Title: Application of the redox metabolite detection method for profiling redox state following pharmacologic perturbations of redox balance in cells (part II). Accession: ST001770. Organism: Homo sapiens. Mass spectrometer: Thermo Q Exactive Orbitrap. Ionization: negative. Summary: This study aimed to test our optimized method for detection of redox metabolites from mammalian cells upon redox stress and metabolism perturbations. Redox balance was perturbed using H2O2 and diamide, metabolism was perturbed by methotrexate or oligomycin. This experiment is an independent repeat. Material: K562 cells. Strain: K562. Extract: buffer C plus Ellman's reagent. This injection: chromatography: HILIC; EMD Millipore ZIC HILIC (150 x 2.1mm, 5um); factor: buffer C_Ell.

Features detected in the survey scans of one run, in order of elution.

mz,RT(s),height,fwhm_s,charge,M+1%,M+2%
460.901,415,8.7e4,22,-,-,-
297.883,415,8.2e4,26,-,-,-
395.001,415,7.7e4,12,-,-,-
171.041,415,6.8e4,20,-,-,-
288.918,415,5.6e4,43,-,-,-
159.066,418,2.5e5,13,-,-,-
325.043,418,1.1e5,9,-,-,-
192.034,418,1.1e5,26,-,-,-
116.077,418,7.8e4,9,-,-,-
117.069,418,6.0e4,11,-,-,-
115.004,420,3.5e5,11,-,-,-
304.068,420,2.3e5,14,1,9,-
152.023,420,9.6e4,11,-,-,-
100.986,422,3.2e5,113,-,-,-
213.002,422,1.6e5,20,-,-,-
122.968,422,1.5e5,33,-,-,-
458.903,422,1.4e5,26,1,27,-
348.980,422,5.8e4,13,-,-,-
405.030,423,1.5e5,12,-,-,-
173.057,424,1.5e5,15,-,-,-
343.029,424,8.1e4,12,-,-,-
387.019,425,1.1e5,13,-,-,-
91.022,426,9.1e5,17,-,-,-
187.098,426,2.1e5,20,-,-,-
152.981,426,1.1e5,41,-,-,-
167.058,426,7.1e4,87,-,-,-
228.932,426,6.2e4,11,-,-,-
156.943,426,6.1e4,33,-,-,-
242.028,428,1.1e6,15,1,14,4
129.092,428,1.9e5,117,-,-,-
193.024,428,1.7e5,39,-,-,-
245.039,428,1.4e5,15,1,14,-
233.031,428,1.3e5,14,1,21,-
188.940,428,1.1e5,33,-,-,-
294.994,428,1.1e5,17,-,-,-
391.033,428,9.6e4,4,-,-,-
131.024,428,9.0e4,69,-,-,-
134.047,428,7.6e4,50,-,-,-
373.023,428,7.4e4,13,-,-,-
130.051,428,7.1e4,100,-,-,-
384.098,428,6.5e4,39,-,-,-
392.074,428,5.9e4,17,-,-,-
194.991,431,1.8e5,39,-,-,-
355.002,431,1.7e5,15,1,11,-
228.000,431,6.9e4,13,-,-,-
232.083,431,6.5e4,10,-,-,-
219.969,431,6.0e4,35,-,-,-
391.572,432,1.7e5,17,-,-,-
784.155,433,3.9e5,19,-,-,-
239.140,433,1.2e5,86,1,19,-
115.053,433,1.2e5,13,-,-,-
369.008,433,9.4e4,27,1,26,-
238.128,433,8.2e4,19,-,-,-
188.024,433,5.8e4,11,-,-,-
260.013,433,5.8e4,9,-,-,-
154.049,433,5.7e4,9,-,-,-
365.037,434,3.1e5,64,-,-,-
411.142,434,8.1e4,17,1,13,-
288.073,434,6.4e4,9,-,-,-
120.070,435,3.8e5,13,-,-,-
208.986,435,1.7e5,15,-,-,-
455.098,435,6.7e4,10,-,-,-
226.072,435,6.2e4,12,-,-,-
199.991,435,5.8e4,11,-,-,-
429.152,437,1.8e5,27,-,-,-
187.109,437,1.2e5,15,-,-,-
785.159,437,1.1e5,19,-,-,-
177.041,437,8.8e4,15,-,-,-
317.112,437,6.0e4,6,-,-,-
185.082,439,6.0e4,98,-,-,-
169.087,439,5.7e4,9,-,-,-
574.120,440,6.9e4,15,-,-,-
143.108,441,5.5e5,22,-,-,-
376.066,441,3.0e5,19,1,22,-
286.054,441,1.7e5,14,2,18,-
338.026,441,7.9e4,19,-,-,-
127.004,441,6.9e4,93,-,-,-
124.988,441,6.2e4,45,-,-,-
157.051,441,6.1e4,22,-,-,-
263.066,441,6.1e4,13,-,-,-
406.109,443,1.0e5,16,-,-,-
99.009,444,8.9e5,30,-,-,-
166.054,444,8.9e5,11,-,-,-
351.075,444,7.0e5,11,1,12,4
112.988,444,4.2e5,35,-,-,-
229.959,444,3.4e5,15,1,13,11
246.062,444,2.7e5,17,1,10,-
185.969,444,2.5e5,15,-,-,-
573.117,444,2.4e5,16,-,-,-
350.078,444,2.0e5,9,-,-,-
370.946,444,1.9e5,12,-,-,-
332.136,444,1.9e5,9,1,22,-
399.098,444,1.7e5,10,-,-,-
332.076,444,1.6e5,15,-,-,-
180.075,444,1.3e5,13,-,-,-
180.058,444,1.2e5,13,-,-,-
265.057,444,1.2e5,15,-,-,-
360.105,444,1.1e5,12,-,-,-
173.043,444,8.8e4,15,-,-,-
292.083,444,7.6e4,14,-,-,-
608.162,444,7.3e4,11,1,35,-
421.080,444,6.7e4,11,-,-,-
310.120,444,6.6e4,9,-,-,-
503.082,444,6.0e4,11,-,-,-
586.180,445,2.4e5,10,1,34,-
574.003,445,9.2e4,10,-,-,-
594.212,445,8.0e4,11,1,30,65
190.094,446,1.0e6,15,-,-,-
354.084,446,9.5e5,12,1,16,3
111.009,446,8.8e5,43,-,-,-
372.095,446,5.8e5,13,1,21,4
405.105,446,5.3e5,14,-,-,-
168.078,446,5.2e5,15,-,-,-
171.030,446,4.8e5,17,1,10,-
204.088,446,4.5e5,15,-,-,-
391.155,446,3.7e5,13,1,14,45
145.014,446,3.6e5,54,-,-,-
186.087,446,3.4e5,13,-,-,-
275.041,446,3.1e5,15,-,-,-
311.116,446,2.5e5,10,1,11,-
163.040,446,1.8e5,17,-,-,-
394.077,446,1.7e5,15,-,-,-
215.020,446,1.3e5,17,-,-,-
344.987,446,1.2e5,13,-,-,-
350.090,446,1.1e5,10,-,-,-
300.026,446,1.1e5,15,-,-,-
421.117,446,1.1e5,10,-,-,-
392.061,446,9.3e4,14,-,-,-
181.064,446,9.3e4,13,-,-,-
371.111,446,9.1e4,12,-,-,-
236.024,446,8.6e4,15,-,-,-
218.023,446,8.2e4,19,-,-,-
342.095,446,7.9e4,11,-,-,-
303.036,446,6.9e4,15,-,-,-
217.083,446,6.9e4,11,-,-,-
317.975,446,6.7e4,9,-,-,-
789.241,446,6.7e4,9,-,-,-
361.141,446,6.5e4,9,-,-,-
389.143,446,6.4e4,10,-,-,-
189.091,446,6.4e4,15,-,-,-
415.133,446,6.3e4,13,-,-,-
369.085,446,6.1e4,9,-,-,-
119.050,446,6.0e4,17,-,-,-
302.065,446,5.9e4,14,-,-,-
243.051,447,6.1e4,12,-,-,-
265.074,448,6.2e5,9,1,10,-
242.041,448,2.8e5,19,-,-,-
374.997,448,1.6e5,14,-,-,-
264.077,448,1.5e5,9,1,5,42
189.077,448,1.5e5,15,-,-,-
355.053,448,1.0e5,21,-,-,-
320.076,448,9.3e4,13,-,-,-
427.087,448,8.6e4,16,-,-,-
293.052,448,7.8e4,15,-,-,-
217.036,448,6.8e4,15,-,-,-
595.118,448,6.6e4,14,1,34,-
309.100,448,6.4e4,9,-,-,-
300.040,449,8.8e4,22,-,-,-
297.047,450,6.5e5,15,1,12,-
219.032,450,6.5e5,9,1,5,-
341.073,450,2.7e5,13,1,13,-
279.036,450,2.2e5,12,1,9,-
305.033,450,1.6e5,10,-,-,-
218.036,450,1.5e5,9,-,-,-
158.003,450,1.2e5,11,-,-,-
180.076,450,1.1e5,11,-,-,-
253.002,450,9.5e4,5,-,-,-
174.041,450,6.3e4,24,-,-,-
212.024,452,1.5e5,15,-,-,-
393.092,452,8.4e4,13,1,22,-
398.048,452,6.4e4,23,-,-,-
308.013,454,8.1e4,23,-,-,-
94.993,454,6.1e4,22,-,-,-
166.055,457,9.0e5,52,-,-,-
188.940,457,6.3e4,20,-,-,-
91.022,459,8.2e5,11,-,-,-
74.991,459,8.9e4,111,-,-,-
341.173,459,6.7e4,12,-,-,-
386.035,459,6.1e4,32,-,-,-
135.030,461,6.6e5,41,-,-,-
222.099,461,3.1e5,12,1,9,-
323.063,461,1.6e5,24,-,-,-
283.069,463,1.4e5,15,-,-,-
233.031,463,1.4e5,17,-,-,-
293.069,463,8.8e4,13,-,-,-
383.048,464,6.3e5,77,-,-,-
259.005,465,5.7e5,11,1,6,5
99.009,467,6.9e5,9,-,-,-
354.068,467,6.9e4,25,-,-,-
112.012,467,6.2e4,69,-,-,-
384.051,469,8.8e4,65,-,-,-
227.079,469,6.7e4,10,-,-,-
364.053,470,1.8e5,32,-,-,-
257.031,470,1.4e5,12,-,-,-
151.997,470,1.2e5,20,-,-,-
176.028,470,6.7e4,56,-,-,-
118.015,470,6.1e4,48,-,-,-
248.700,470,5.7e4,8,-,-,-
403.556,471,9.2e5,14,2,26,-
379.070,471,2.5e5,23,1,23,10
